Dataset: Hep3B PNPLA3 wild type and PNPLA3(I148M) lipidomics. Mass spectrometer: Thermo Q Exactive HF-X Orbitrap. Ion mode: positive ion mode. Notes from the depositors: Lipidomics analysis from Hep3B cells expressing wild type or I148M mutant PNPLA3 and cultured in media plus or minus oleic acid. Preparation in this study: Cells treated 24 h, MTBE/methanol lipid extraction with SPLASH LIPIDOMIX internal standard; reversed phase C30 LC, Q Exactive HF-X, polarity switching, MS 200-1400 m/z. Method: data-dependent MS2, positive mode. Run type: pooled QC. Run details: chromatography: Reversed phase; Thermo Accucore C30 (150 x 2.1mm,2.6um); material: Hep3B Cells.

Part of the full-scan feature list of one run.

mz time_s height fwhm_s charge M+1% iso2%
978.8492 1178 6.4e5 5 - - -
964.8302 1178 5.1e5 5 - - -
943.7127 1178 4.0e5 3 - - -
871.8549 1178 3.6e5 5 - - -
837.6115 1178 3.2e5 3 - - -
1723.4726 1178 2.9e5 3 1 143 -
664.4566 1178 2.8e5 17 - - -
224.4392 1178 1.9e5 3 - - -
1430.0080 1179 2.7e6 9 1 85 48
625.5180 1179 2.0e6 7 1 47 -
904.6600 1179 1.1e6 4 - - -
888.9795 1179 1.0e6 6 - - -
927.7391 1179 8.1e5 4 1 64 -
905.6781 1179 6.7e5 5 - - -
879.3209 1179 5.5e5 5 - - -
1749.4884 1179 4.9e5 4 - - -
958.7841 1179 3.9e5 4 - - -
224.1880 1179 2.6e5 4 - - -
224.1941 1179 2.6e5 4 - - -
217.6844 1179 2.4e5 5 - - -
1422.0230 1179 1.5e6 13 1 55 -
853.7254 1179 1.4e6 6 1 62 -
651.5332 1180 2.3e6 5 1 42 -
1000.8252 1180 1.5e6 17 - - -
906.7614 1180 1.3e6 5 1 40 -
1673.4581 1180 1.0e6 5 1 141 -
683.6073 1180 8.6e5 61 - - -
624.5054 1180 7.9e5 6 - - -
214.5673 1180 7.3e5 3 - - -
932.0382 1180 6.3e5 3 - - -
1499.0650 1180 6.3e5 5 - - -
1700.4767 1180 1.5e6 13 - - -
1403.9934 1180 1.1e6 12 - - -
1751.4985 1180 6.2e5 5 - - -
841.6668 1180 1.4e6 7 1 57 -
876.7578 1180 9.1e5 3 - - -
803.7104 1181 2.1e6 7 - - -
1627.4549 1181 1.0e6 5 - - -
937.7990 1181 8.7e5 5 - - -
914.6532 1181 7.3e5 5 - - -
916.8302 1181 7.0e5 6 - - -
1648.4423 1181 6.9e5 4 - - -
805.7152 1181 4.9e5 3 - - -
815.6507 1181 1.1e6 6 1 68 -
931.0231 1181 7.3e5 5 - - -
205.4366 1181 7.3e5 7 - - -
205.4318 1181 6.4e5 7 - - -
828.6616 1182 2.8e6 7 - - -
814.9061 1182 2.5e6 7 - - -
836.7672 1182 2.4e6 7 - - -
789.2111 1182 2.2e6 5 - - -
802.3202 1182 2.2e6 5 - - -
821.6502 1182 1.9e6 8 - - -
829.6816 1182 8.4e5 8 - - -
815.8972 1182 7.9e5 7 - - -
205.1860 1182 7.7e5 11 - - -
851.7861 1182 2.4e6 6 1 29 -
877.8027 1182 2.3e6 12 1 41 -
777.6948 1182 1.2e6 4 - - -
745.6556 1182 7.9e5 16 - - -
790.2034 1182 6.1e5 2 - - -
214.5707 1183 2.3e6 4 - - -
800.6805 1183 1.9e6 7 - - -
827.6945 1183 6.8e5 6 - - -
820.3093 1183 6.8e5 5 - - -
890.8140 1183 6.4e5 5 - - -
1545.3954 1183 1.8e6 4 1 90 54
520.5081 1183 1.4e6 5 - - -
804.7133 1183 1.3e6 5 - - -
837.7711 1183 1.2e6 6 - - -
666.6003 1183 9.3e5 12 - - -
311.2574 1183 5.3e5 4 - - -
302.7916 1184 2.2e6 5 - - -
774.9679 1184 9.5e5 3 - - -
302.7979 1184 9.4e5 4 - - -
205.1806 1184 8.7e5 10 - - -
553.2670 1184 4.8e5 4 - - -
855.0103 1184 2.1e6 10 - - -
762.5195 1184 9.2e5 4 - - -
211.6898 1184 7.7e5 5 - - -
841.5867 1184 7.4e5 10 - - -
840.5947 1185 2.0e6 11 - - -
773.6624 1185 1.3e6 4 1 60 -
856.0288 1185 1.1e6 11 - - -
211.6845 1185 8.0e5 11 - - -
665.6538 1185 7.3e5 15 - - -
1722.4644 1185 1.7e6 2 1 81 54
960.8002 1185 1.1e6 9 - - -
904.8241 1185 7.2e5 9 - - -
996.8008 1186 1.4e6 3 1 88 -
820.6669 1186 1.1e6 6 - - -
1721.4647 1186 8.7e5 3 - - -
211.9406 1186 4.2e5 3 - - -
829.7266 1186 1.7e6 9 1 66 -
867.6831 1186 1.2e6 11 - - -
914.6527 1187 1.7e6 4 - - -
931.0257 1187 1.6e6 5 - - -
915.6431 1187 1.3e6 5 - - -
1699.4722 1187 1.3e6 7 - - -
932.0421 1187 1.2e6 5 - - -
